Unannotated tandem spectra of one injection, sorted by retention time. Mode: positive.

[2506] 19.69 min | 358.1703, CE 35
mz,intensity
144.851,4
180.156,6
198.050,5
233.244,6
256.311,4
289.144,10
293.123,5
294.069,24
296.972,8
300.002,4
307.099,9
312.038,5
324.828,100
342.806,87

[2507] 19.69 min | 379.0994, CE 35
mz,intensity
234.005,12
246.002,9
279.132,6
290.178,5
308.263,7
311.692,11
336.066,100
343.188,6
352.282,5
357.132,6
371.298,8

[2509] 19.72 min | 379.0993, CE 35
mz,intensity
112.937,21
181.217,26
185.105,33
245.308,30
247.076,65
249.144,29
277.220,16
291.030,19
315.050,28
321.230,19
333.042,100
335.078,17
361.215,97

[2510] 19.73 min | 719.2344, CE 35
mz,intensity
481.113,52
552.689,64
580.902,100
584.841,46

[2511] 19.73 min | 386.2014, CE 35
mz,intensity
132.994,58
234.893,26
243.211,60
254.204,26
282.312,49
295.220,63
319.695,26
324.663,33
340.381,44
350.275,29
353.421,33
366.199,22
367.237,22
368.308,100
377.035,49

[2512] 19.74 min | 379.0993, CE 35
mz,intensity
173.201,6
188.076,10
275.972,7
287.992,6
290.141,7
307.992,7
321.964,6
323.668,4
334.293,6
336.078,100
359.685,6
361.931,28
370.817,7

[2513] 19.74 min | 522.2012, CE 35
mz,intensity
181.828,95
342.128,100
342.866,85
372.268,93
511.581,93

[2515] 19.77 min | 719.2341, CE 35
mz,intensity
376.946,92
557.023,72
614.913,71
621.147,100

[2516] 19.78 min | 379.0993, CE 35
mz,intensity
200.964,43
215.072,5
219.011,55
233.051,5
261.048,16
276.925,4
291.106,7
307.267,4
319.346,10
320.959,15
331.331,8
336.965,14
345.157,22
360.179,5
363.116,100

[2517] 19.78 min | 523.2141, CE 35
mz,intensity
165.033,11
183.026,100

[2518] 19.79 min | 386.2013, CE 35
mz,intensity
190.060,52
250.870,94
295.232,88
314.346,64
341.176,58
345.083,94
350.035,76
351.685,58
362.915,70
383.046,100

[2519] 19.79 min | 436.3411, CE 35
mz,intensity
376.218,5
390.285,18
391.172,100

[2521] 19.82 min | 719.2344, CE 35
mz,intensity
637.609,100

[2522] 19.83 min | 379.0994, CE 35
mz,intensity
200.970,21
210.079,5
219.076,25
233.107,5
260.887,15
275.061,5
300.038,6
318.887,6
321.040,4
335.310,9
336.938,11
363.013,100

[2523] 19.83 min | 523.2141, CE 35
mz,intensity
165.067,7
183.065,100
419.231,6

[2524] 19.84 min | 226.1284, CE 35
mz,intensity
162.899,9
208.190,27
208.883,100
209.958,6

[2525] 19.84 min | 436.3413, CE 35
mz,intensity
390.039,15
391.063,100

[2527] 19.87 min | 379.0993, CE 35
mz,intensity
201.205,4
219.064,33
273.022,7
291.165,5
319.178,46
321.171,9
335.082,5
337.233,7
345.028,12
363.116,100

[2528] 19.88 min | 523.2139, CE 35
mz,intensity
165.164,14
183.082,100
353.182,7
482.121,5

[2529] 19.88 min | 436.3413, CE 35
mz,intensity
260.799,5
389.922,15
391.026,100

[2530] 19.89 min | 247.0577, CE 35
mz,intensity
114.962,100
168.964,8
170.873,6
200.983,8
219.090,6
229.113,47

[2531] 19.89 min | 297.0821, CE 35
mz,intensity
279.078,5
281.144,100

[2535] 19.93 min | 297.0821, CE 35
mz,intensity
281.087,100

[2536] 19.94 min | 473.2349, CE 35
mz,intensity
132.917,39
175.168,56
265.107,77
278.897,52
280.974,39
291.043,29
324.022,29
415.152,32
427.274,25
455.131,100

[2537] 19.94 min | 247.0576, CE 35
mz,intensity
84.000,5
114.990,100
144.863,4
147.087,7
159.051,6
171.035,10
172.948,5
176.871,5
187.082,5
201.085,25
219.014,7
228.993,87
232.105,11

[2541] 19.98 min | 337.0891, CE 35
mz,intensity
179.157,13
243.127,17
244.857,24
247.094,25
263.114,10
271.129,32
272.899,38
291.027,22
307.096,18
319.217,100
321.108,10

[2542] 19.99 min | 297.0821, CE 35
mz,intensity
281.069,100

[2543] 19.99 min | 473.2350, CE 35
mz,intensity
157.109,74
175.105,46
279.296,50
300.051,42
342.952,42
368.079,100
369.062,58
385.231,43
454.891,58
455.696,46

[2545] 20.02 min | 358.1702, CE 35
mz,intensity
114.912,6
208.844,10
259.017,17
294.956,100
340.319,43
340.975,46

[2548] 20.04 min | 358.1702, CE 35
mz,intensity
289.037,4
294.195,6
296.903,6
324.927,100
342.373,23
342.975,62

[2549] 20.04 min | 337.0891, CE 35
mz,intensity
148.961,17
207.095,21
214.075,7
247.140,9
263.244,6
277.109,15
293.037,19
308.231,7
309.354,9
318.297,22
319.203,100
327.236,11

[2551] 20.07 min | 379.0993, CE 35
mz,intensity
181.044,10
182.831,4
227.839,11
247.167,20
267.183,10
273.135,11
288.901,100
313.200,16
318.815,13
335.148,14
337.933,7
361.229,82
369.663,26

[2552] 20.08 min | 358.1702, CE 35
mz,intensity
114.998,6
208.863,10
258.768,26
294.314,15
295.043,100
314.315,4
340.127,29
340.803,93

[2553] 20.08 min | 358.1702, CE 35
mz,intensity
180.041,5
226.874,4
255.257,4
270.053,15
272.259,8
279.921,4
288.993,13
297.320,11
307.010,14
314.040,11
315.033,4
324.379,7
324.987,100
342.034,10
342.890,92
350.426,5

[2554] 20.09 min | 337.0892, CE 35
mz,intensity
109.106,5
156.970,15
175.122,10
198.126,4
202.786,5
237.092,10
246.877,7
249.089,5
252.987,6
261.017,7
262.718,5
265.054,6
276.921,17
278.187,10
280.942,6
291.041,28
292.835,6
319.167,100
320.036,5
327.861,14

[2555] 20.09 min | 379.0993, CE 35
mz,intensity
131.968,5
303.818,14
315.377,4
324.129,6
327.391,7
334.215,12
336.031,100
339.008,12
344.277,5
349.933,7

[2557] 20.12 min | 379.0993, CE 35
mz,intensity
180.815,17
182.210,9
185.178,8
262.179,9
298.019,6
305.262,7
332.900,26
356.033,7
361.100,100
370.041,9

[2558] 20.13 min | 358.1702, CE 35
mz,intensity
115.000,6
208.974,11
258.847,21
294.921,100
340.751,69

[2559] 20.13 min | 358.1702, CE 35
mz,intensity
127.147,7
162.896,9
180.154,7
229.128,4
250.766,4
256.146,11
260.929,6
263.914,6
271.028,5
288.859,31
294.230,17
306.854,9
324.349,33
325.014,100
342.232,6
342.862,97

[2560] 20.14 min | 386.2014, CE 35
mz,intensity
134.098,55
178.972,43
214.112,63
340.034,100
366.378,39
368.048,83

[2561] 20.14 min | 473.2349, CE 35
mz,intensity
264.739,53
339.746,100
375.282,39
381.299,39
406.247,66
415.447,62
425.190,46
427.404,61
431.075,36
454.538,52
455.206,82

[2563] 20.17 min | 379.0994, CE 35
mz,intensity
171.086,23
187.227,27
205.207,20
216.899,22
230.833,31
254.088,20
288.129,17
289.139,31
291.052,17
318.749,23
319.362,17
325.010,20
333.091,48
333.885,15
343.667,19
360.237,19
361.232,100
365.077,49

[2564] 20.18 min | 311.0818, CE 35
mz,intensity
162.934,28
180.975,100
235.035,16
293.104,8

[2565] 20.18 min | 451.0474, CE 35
mz,intensity
226.886,9
280.908,13
319.148,100
321.306,11
328.942,12
334.309,9
335.341,32
350.743,8
353.101,44
359.731,9
387.201,17
391.172,73
433.286,63

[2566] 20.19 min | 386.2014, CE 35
mz,intensity
118.000,47
230.208,38
235.211,35
258.721,47
260.263,35
281.116,100
312.700,44
324.374,85
325.901,32
340.154,86
340.787,35
342.326,26
369.336,65

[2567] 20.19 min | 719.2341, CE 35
mz,intensity
350.667,44
353.227,51
380.848,37
499.109,54
534.926,51
539.349,47
587.498,100

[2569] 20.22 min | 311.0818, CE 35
mz,intensity
162.939,28
180.136,9
180.963,100
234.966,17
293.108,7

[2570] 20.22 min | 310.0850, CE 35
mz,intensity
161.905,14
162.976,27
179.918,100
180.936,53
234.055,18
235.084,8
292.105,13

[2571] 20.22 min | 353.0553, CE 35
mz,intensity
140.036,18
140.950,100

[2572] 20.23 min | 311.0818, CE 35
mz,intensity
163.006,24
181.009,100
235.055,16
293.074,8

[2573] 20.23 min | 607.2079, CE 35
mz,intensity
234.915,20
248.267,23
284.805,100
308.936,16
311.000,32
338.288,18
340.220,23
379.356,60
456.982,78
469.169,27
474.128,58
474.898,48
563.353,59
588.553,60
589.226,33

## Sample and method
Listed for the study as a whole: Petroselinum crispum, blank sample
MS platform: LTQ-FT (Thermo Fisher Scientific)
Sample: treatment: cultivation shelf grown, 15N labeled; cultivar: Paramount; tissue: shoot
Study: LC-MS analysis of parsley
